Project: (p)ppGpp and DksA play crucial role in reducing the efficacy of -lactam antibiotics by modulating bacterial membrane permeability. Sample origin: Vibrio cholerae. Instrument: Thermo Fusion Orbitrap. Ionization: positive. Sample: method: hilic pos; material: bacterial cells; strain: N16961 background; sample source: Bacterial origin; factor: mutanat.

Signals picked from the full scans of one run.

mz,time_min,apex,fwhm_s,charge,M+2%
268.1656,5.58,1.7e4,11,-,-
148.0394,5.58,1.6e4,11,-,-
286.1762,5.58,1.5e4,23,-,-
98.9755,5.58,1.5e4,46,-,-
123.0442,5.58,1.2e4,7,-,-
223.1190,5.58,1.2e4,7,-,-
144.1020,5.58,1.1e4,7,-,-
127.0979,5.58,9.5e3,60,-,-
175.0017,5.58,9.2e3,14,-,-
185.9953,5.58,8.9e3,7,-,-
150.0550,5.58,8.6e3,7,-,-
199.0012,5.58,7.8e3,52,-,-
310.2601,5.58,7.4e3,43,-,-
333.9230,5.58,7.2e3,7,-,-
266.1136,5.58,7.0e3,9,-,-
276.2536,5.58,5.8e3,69,-,-
553.3690,5.58,4.7e3,20,-,-
101.0962,5.58,4.7e3,32,-,-
396.9022,5.61,3.4e4,20,-,-
269.0397,5.61,3.1e4,9,-,-
454.8607,5.61,1.5e4,20,-,-
324.9677,5.61,1.4e4,9,-,-
142.0350,5.61,1.3e4,53,-,-
182.0318,5.61,1.3e4,41,-,-
382.9256,5.61,1.0e4,9,-,-
124.0244,5.61,1.0e4,32,-,-
141.0053,5.61,9.5e3,43,-,-
185.0214,5.61,6.5e3,30,-,-
301.1759,5.61,6.2e3,14,-,-
343.1978,5.61,6.2e3,16,-,-
680.6533,5.61,6.1e3,18,-,-
99.1169,5.61,5.4e3,25,-,-
205.0860,5.61,4.8e3,28,-,-
175.1441,5.64,5.8e4,7,-,-
99.0918,5.64,4.2e4,9,-,-
70.0653,5.64,4.0e4,11,-,-
191.9824,5.64,2.4e4,7,-,-
384.1533,5.64,1.9e4,18,-,-
344.2657,5.64,1.9e4,55,1,-
472.8321,5.64,1.5e4,20,-,-
530.7908,5.64,1.2e4,18,-,-
452.8518,5.64,1.2e4,9,-,-
173.0210,5.64,1.2e4,9,-,-
300.9279,5.64,1.0e4,7,-,-
262.9719,5.64,1.0e4,14,-,-
176.0085,5.64,9.9e3,5,-,-
528.7934,5.64,9.5e3,20,-,-
518.2822,5.64,7.8e3,20,-,-
158.1176,5.64,7.4e3,7,-,-
620.6972,5.64,7.3e3,16,-,-
220.1544,5.64,6.8e3,9,-,-
339.1318,5.64,6.1e3,13,-,-
130.0863,5.64,6.0e3,46,-,-
622.6948,5.64,5.6e3,14,-,-
532.7881,5.64,5.5e3,14,-,-
172.8514,5.64,5.4e3,20,-,-
696.6268,5.64,5.3e3,16,-,-
368.1793,5.64,5.3e3,11,-,-
329.1643,5.67,2.7e4,9,-,-
686.4087,5.67,2.0e4,9,-,-
204.1595,5.67,1.5e4,9,-,-
509.3938,5.67,9.9e3,9,-,-
142.0864,5.67,6.9e3,9,-,-
431.2502,5.67,6.7e3,20,-,-
504.2665,5.67,5.8e3,16,-,-
218.9433,5.70,3.5e4,34,-,-
222.9406,5.70,2.1e4,11,-,-
244.1809,5.70,1.7e4,7,-,-
122.9246,5.70,1.5e4,62,-,-
146.1652,5.70,1.5e4,37,-,-
203.1390,5.70,1.4e4,9,-,-
127.0503,5.70,1.1e4,14,-,-
334.8290,5.70,1.0e4,12,-,-
338.9816,5.70,1.0e4,11,-,-
447.2449,5.70,9.7e3,36,-,-
318.8552,5.70,9.5e3,9,-,-
174.1489,5.70,9.3e3,11,-,-
260.8965,5.70,9.2e3,7,-,-
565.9358,5.70,7.9e3,7,-,-
852.3060,5.70,6.5e3,7,-,-
296.8733,5.70,6.2e3,7,-,-
343.2246,5.70,5.1e3,28,-,-
158.0125,5.73,6.6e4,43,-,-
228.1707,5.73,6.4e4,7,-,-
215.2231,5.73,6.3e4,37,1,-
174.1601,5.73,6.2e4,53,-,-
196.9524,5.73,3.3e4,34,-,-
294.9294,5.73,2.7e4,27,-,-
231.0994,5.73,2.3e4,175,-,-
96.9219,5.73,1.8e4,59,-,-
120.9663,5.73,1.7e4,41,-,-
132.1496,5.73,1.7e4,37,-,-
166.1339,5.73,1.3e4,7,-,-
449.2068,5.73,1.2e4,9,-,-
474.2563,5.73,1.0e4,32,-,-
242.7948,5.73,9.5e3,30,-,-
921.1736,5.73,8.9e3,7,3,-
167.0485,5.73,8.8e3,50,-,-
357.2402,5.73,8.2e3,67,-,-
224.7931,5.73,7.8e3,45,-,-
